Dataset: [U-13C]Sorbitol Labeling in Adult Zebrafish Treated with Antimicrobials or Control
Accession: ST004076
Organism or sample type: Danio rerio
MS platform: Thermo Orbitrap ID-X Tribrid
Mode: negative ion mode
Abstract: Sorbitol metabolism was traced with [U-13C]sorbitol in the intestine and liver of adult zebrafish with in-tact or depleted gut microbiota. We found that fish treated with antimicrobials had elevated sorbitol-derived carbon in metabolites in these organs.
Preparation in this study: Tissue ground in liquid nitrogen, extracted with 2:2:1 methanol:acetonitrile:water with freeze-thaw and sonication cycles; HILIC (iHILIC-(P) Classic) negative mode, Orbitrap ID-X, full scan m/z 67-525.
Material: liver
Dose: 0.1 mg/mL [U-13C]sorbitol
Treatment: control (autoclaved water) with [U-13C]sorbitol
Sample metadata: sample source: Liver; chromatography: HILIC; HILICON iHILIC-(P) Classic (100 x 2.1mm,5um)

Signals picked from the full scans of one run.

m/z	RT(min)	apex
131.035	8.48	6.3e3
120.039	8.48	4.5e3
245.043	8.49	4.2e3
125.007	8.50	8.1e4
173.425	8.50	4.5e3
206.010	8.50	1.2e4
126.007	8.50	8.1e3
245.046	8.50	3.8e3
206.012	8.52	6.2e3
124.004	8.54	3.9e4
106.981	8.54	3.3e3
126.006	8.58	5.1e3
125.007	8.59	3.6e4
120.038	8.59	3.7e3
141.019	8.61	5.9e3
88.041	8.62	4.5e4
156.992	8.63	4.0e3
147.031	8.63	4.0e3
173.423	8.63	3.2e3
119.976	8.64	1.5e4
101.025	8.64	3.6e3
279.077	8.65	3.6e3
73.030	8.65	3.3e3
136.863	8.65	3.1e3
122.976	8.66	5.8e3
79.959	8.66	3.6e3
109.041	8.66	3.5e3
124.991	8.67	5.2e3
115.041	8.67	3.2e3
128.010	8.68	3.4e3
121.032	8.70	3.6e3
98.972	8.71	3.4e3
112.052	8.72	4.5e3
195.051	8.73	1.1e5
208.986	8.73	4.0e3
96.970	8.73	3.7e3
96.976	8.73	3.5e3
145.051	8.73	3.3e3
120.038	8.74	1.4e4
196.054	8.74	3.3e3
119.037	8.75	8.5e3
155.065	8.75	8.2e3
208.985	8.75	6.5e3
116.072	8.75	5.0e3
365.136	8.75	4.7e3
160.061	8.75	3.8e3
217.057	8.76	5.5e3
145.052	8.76	3.4e3
131.036	8.76	3.4e3
128.035	8.77	5.6e4
145.057	8.77	8.0e3
134.865	8.77	5.6e3
109.041	8.78	8.9e3
147.068	8.78	5.7e3
87.009	8.78	4.4e3
74.025	8.79	9.3e4
292.058	8.79	7.7e3
208.057	8.79	6.0e3
136.863	8.79	4.0e3
106.041	8.80	7.4e3
208.059	8.80	3.1e3
243.011	8.81	3.1e3
132.868	8.82	1.4e4
291.131	8.82	9.2e3
347.103	8.82	6.0e3
227.067	8.82	5.9e3
313.113	8.83	1.2e4
211.001	8.83	4.8e3
128.054	8.83	4.0e3
181.038	8.83	3.7e3
123.904	8.83	3.0e3
161.047	8.84	7.2e3
230.039	8.84	4.7e3
109.041	8.84	3.7e3
165.040	8.85	1.8e4
487.179	8.85	8.3e3
134.866	8.85	7.2e3
402.134	8.85	3.9e3
466.124	8.85	3.6e3
155.002	8.86	1.2e5
145.065	8.86	6.4e4
141.020	8.86	1.3e4
104.036	8.86	1.1e4
227.065	8.86	1.0e4
141.019	8.86	1.0e4
154.065	8.86	5.4e3
118.993	8.86	5.2e3
239.115	8.86	4.7e3
203.020	8.88	3.5e3
131.035	8.89	4.7e4
156.028	8.89	4.9e3
236.006	8.89	3.1e3
404.105	8.90	9.4e3
83.025	8.90	4.7e3
377.086	8.90	4.1e3
155.067	8.90	3.3e3
156.947	8.92	3.8e3
87.045	8.92	3.3e3
104.035	8.93	6.7e4
117.019	8.93	1.5e4
